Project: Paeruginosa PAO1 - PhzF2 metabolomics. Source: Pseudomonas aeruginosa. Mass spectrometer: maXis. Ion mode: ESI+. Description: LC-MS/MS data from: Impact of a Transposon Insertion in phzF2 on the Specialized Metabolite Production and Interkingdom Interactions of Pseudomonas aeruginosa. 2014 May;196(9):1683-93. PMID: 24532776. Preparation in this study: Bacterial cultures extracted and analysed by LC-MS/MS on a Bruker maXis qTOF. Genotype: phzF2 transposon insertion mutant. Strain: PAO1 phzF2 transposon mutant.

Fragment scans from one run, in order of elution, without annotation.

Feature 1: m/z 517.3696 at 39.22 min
{"mz_array": [145.069,147.045,148.065,158.961,171.099,177.089,200.958,221.102,226.947,265.966,385.269,459.260,515.329,517.371],
 "intensity_array": [4.3,3.9,5.4,3.3,3.9,20.3,4.3,4.3,4.8,4.3,4.1,3.9,6.6,100.0]}

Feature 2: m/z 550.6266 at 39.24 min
{"mz_array": [133.091,142.945,193.053,209.040,209.061,226.949,298.350,407.279,481.262,483.245,485.114,507.409,511.287,550.627],
 "intensity_array": [1.1,1.2,1.1,1.4,1.5,2.1,1.2,2.0,2.1,1.4,3.7,1.2,1.2,100.0]}

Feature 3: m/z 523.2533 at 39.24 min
{"mz_array": [119.088,177.093,184.886,193.011,255.177,324.190,383.305,521.214,521.334,523.255],
 "intensity_array": [2.4,2.4,2.1,2.4,2.4,2.2,2.1,9.1,1.6,100.0]}

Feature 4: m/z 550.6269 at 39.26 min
{"mz_array": [209.047,211.040,221.153,233.124,294.941,296.327,298.351,313.106,315.238,345.232,481.256,483.272,485.105,550.629],
 "intensity_array": [1.6,2.3,1.6,1.5,1.6,2.8,1.9,1.6,1.6,1.5,2.6,1.6,2.6,100.0]}

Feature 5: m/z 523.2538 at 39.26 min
{"mz_array": [135.009,144.076,177.090,178.095,226.953,266.172,270.239,317.200,385.171,400.179,520.381,521.211,521.347,523.254],
 "intensity_array": [3.0,3.2,4.3,4.7,2.8,2.9,2.9,2.8,1.8,3.2,2.8,12.3,7.6,100.0]}

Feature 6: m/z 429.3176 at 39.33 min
{"mz_array": [90.978,158.964,159.963,191.072,226.954,233.118,293.135,311.299,312.291,329.158,427.293,429.320],
 "intensity_array": [1.0,12.5,1.2,1.2,3.9,1.5,1.1,1.2,1.1,1.1,0.8,100.0]}

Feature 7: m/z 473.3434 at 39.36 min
{"mz_array": [132.986,135.001,139.010,142.940,158.967,189.099,191.033,327.183,340.182,342.242,397.301,470.332,471.472,473.345],
 "intensity_array": [2.8,10.5,2.9,3.3,3.0,3.4,2.6,3.3,2.5,3.1,2.6,1.8,2.6,100.0]}

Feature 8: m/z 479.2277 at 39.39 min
{"mz_array": [118.969,167.053,223.064,224.060,225.047,267.992,281.051,282.050,299.059,300.058,301.065,345.236,477.318,479.231],
 "intensity_array": [4.6,4.8,11.1,6.3,6.7,4.3,4.1,3.9,8.1,4.3,4.8,4.6,11.6,100.0]}

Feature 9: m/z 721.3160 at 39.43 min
{"mz_array": [133.091,136.004,158.963,177.093,226.950,242.921,310.902,328.249,378.181,382.998,399.181,599.267,717.542,721.317],
 "intensity_array": [6.0,4.5,8.0,6.9,20.8,17.2,7.8,5.1,5.1,5.8,7.1,4.5,7.6,100.0]}

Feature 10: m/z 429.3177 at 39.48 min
{"mz_array": [158.965,159.967,163.113,163.144,176.975,192.078,226.954,293.178,311.293,312.294,427.269,427.337,429.319],
 "intensity_array": [18.5,1.4,1.6,1.3,1.6,1.3,5.1,1.4,2.3,2.3,1.6,1.3,100.0]}

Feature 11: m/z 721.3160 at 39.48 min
{"mz_array": [151.091,158.965,177.088,178.092,186.118,226.951,242.932,265.961,312.041,362.925,404.915,429.318,578.520,721.317],
 "intensity_array": [4.8,8.0,14.6,4.4,4.0,8.6,6.2,4.0,4.6,5.8,4.8,4.4,8.2,100.0]}

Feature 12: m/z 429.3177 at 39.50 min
{"mz_array": [90.977,115.082,121.097,133.089,149.046,158.965,169.118,176.977,197.015,226.955,302.145,339.332,427.323,429.320],
 "intensity_array": [2.7,2.7,2.6,3.3,3.3,34.3,2.5,2.5,2.6,4.6,2.5,2.6,3.3,100.0]}

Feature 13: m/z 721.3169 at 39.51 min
{"mz_array": [158.966,174.936,177.102,184.078,226.951,242.921,265.965,281.243,336.934,361.192,456.287,553.347,577.513,721.318],
 "intensity_array": [6.2,4.9,5.7,5.2,10.1,6.9,6.4,5.9,4.9,6.2,5.2,5.2,6.4,100.0]}

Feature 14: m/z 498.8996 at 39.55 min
{"mz_array": [95.089,111.042,116.108,121.014,153.003,158.964,171.016,226.951,227.955,228.962,260.162,261.170,292.256,431.318],
 "intensity_array": [4.2,4.0,5.1,7.4,4.0,100.0,6.5,34.8,4.2,4.2,11.2,4.9,4.2,5.3]}

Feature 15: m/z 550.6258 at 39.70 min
{"mz_array": [109.098,118.034,200.958,212.043,226.956,295.134,343.235,445.330,476.353,481.274,503.238,517.830,548.507,550.626],
 "intensity_array": [3.0,3.7,3.1,3.0,3.3,2.7,3.1,3.1,2.8,4.8,2.8,3.0,2.8,100.0]}

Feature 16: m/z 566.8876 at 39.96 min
{"mz_array": [104.998,116.085,158.965,159.088,164.103,226.852,226.952,227.957,294.937,295.146,300.188,321.136,329.082,564.841],
 "intensity_array": [4.6,5.2,58.5,4.2,4.8,4.2,100.0,11.7,8.6,4.2,4.6,4.6,4.2,4.4]}

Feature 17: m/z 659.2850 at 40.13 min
{"mz_array": [133.084,135.115,156.048,184.078,244.168,267.129,362.925,406.300,511.362,525.284,551.339,657.461,659.289],
 "intensity_array": [6.6,6.9,6.2,6.2,8.2,6.2,10.5,7.2,6.2,6.2,6.6,6.2,100.0]}

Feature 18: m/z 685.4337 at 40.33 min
{"mz_array": [139.040,158.965,165.126,226.955,265.967,270.170,270.984,321.243,327.226,537.921,681.575,685.433],
 "intensity_array": [6.5,7.8,6.5,6.1,6.8,6.5,7.5,8.2,9.2,6.8,5.1,100.0]}

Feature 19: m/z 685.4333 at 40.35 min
{"mz_array": [158.963,214.178,226.954,242.005,265.961,267.127,318.211,362.921,378.258,433.524,562.888,647.595,683.329,685.438],
 "intensity_array": [6.5,8.5,8.1,7.3,7.3,8.1,8.1,7.3,8.1,10.0,8.1,7.3,6.5,100.0]}

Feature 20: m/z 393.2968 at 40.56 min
{"mz_array": [98.988,104.107,110.103,125.001,149.022,169.050,184.071,264.271,289.214,305.245,391.190,391.292],
 "intensity_array": [46.2,42.3,36.5,40.4,36.5,44.3,100.0,28.9,38.5,40.4,36.5,32.7]}

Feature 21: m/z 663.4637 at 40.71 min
{"mz_array": [129.988,181.086,226.954,254.071,257.094,285.005,311.297,353.252,467.287,525.285,655.504,660.462,661.591,663.469],
 "intensity_array": [5.5,4.4,8.1,4.4,4.4,4.6,5.0,4.4,5.5,6.8,5.0,5.0,4.8,100.0]}

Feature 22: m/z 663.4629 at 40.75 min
{"mz_array": [134.093,145.102,174.940,217.190,226.945,311.297,315.184,525.275,527.409,551.330,639.354,661.452,661.603,663.463],
 "intensity_array": [5.9,4.3,4.3,4.8,7.5,4.3,4.8,8.9,3.0,4.6,4.6,6.8,3.4,100.0]}

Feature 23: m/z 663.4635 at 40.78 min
{"mz_array": [135.119,158.957,165.133,169.086,239.099,282.150,373.294,378.899,525.286,551.351,607.376,661.203,661.449,663.464],
 "intensity_array": [5.3,4.5,4.5,5.7,4.5,4.8,4.1,4.5,4.1,6.0,4.3,5.5,4.3,100.0]}

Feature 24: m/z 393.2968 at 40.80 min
{"mz_array": [163.105,184.074,186.079,226.947,265.273,281.176,391.191,393.295],
 "intensity_array": [37.3,100.0,37.3,25.5,37.3,68.6,66.7,35.3]}

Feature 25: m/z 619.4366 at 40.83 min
{"mz_array": [123.046,157.125,236.236,248.017,305.249,329.268,406.945,412.289,461.383,481.165,481.257,482.274,617.412,619.438],
 "intensity_array": [3.9,3.8,4.3,3.6,4.1,3.8,4.3,3.8,3.9,3.9,4.8,5.7,6.8,100.0]}

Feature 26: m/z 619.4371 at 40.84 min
{"mz_array": [164.922,174.939,196.065,226.953,233.173,254.257,285.112,481.263,616.137,616.588,616.904,617.416,619.440],
 "intensity_array": [2.2,2.7,2.7,4.4,2.7,3.2,2.7,2.7,1.8,2.8,2.4,1.9,100.0]}

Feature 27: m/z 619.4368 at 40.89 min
{"mz_array": [158.965,177.090,226.950,264.264,295.162,311.204,349.215,482.259,515.253,554.379,575.689,614.419,617.440,619.437],
 "intensity_array": [1.9,1.7,1.8,5.1,1.7,1.7,2.1,1.9,2.1,1.8,2.2,1.8,2.6,100.0]}

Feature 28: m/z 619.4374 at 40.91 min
{"mz_array": [172.982,177.112,178.996,219.096,251.203,265.963,299.062,345.233,399.228,481.264,554.351,616.575,617.414,619.439],
 "intensity_array": [1.9,2.6,2.0,2.1,1.9,2.0,1.9,2.1,2.0,3.5,2.1,2.0,2.1,100.0]}

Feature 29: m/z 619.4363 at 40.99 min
{"mz_array": [140.088,158.970,226.950,264.275,265.971,414.283,481.264,551.468,554.868,615.570,617.369,619.440],
 "intensity_array": [4.1,3.7,5.9,5.3,6.8,4.5,11.7,3.7,4.7,4.1,3.5,100.0]}

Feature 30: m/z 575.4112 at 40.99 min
{"mz_array": [117.068,132.104,134.098,158.960,164.921,174.933,205.083,226.939,270.246,444.308,528.615,573.318,573.411,575.412],
 "intensity_array": [2.7,2.6,2.4,2.3,2.2,3.6,2.4,2.7,4.1,2.7,3.7,2.4,5.8,100.0]}
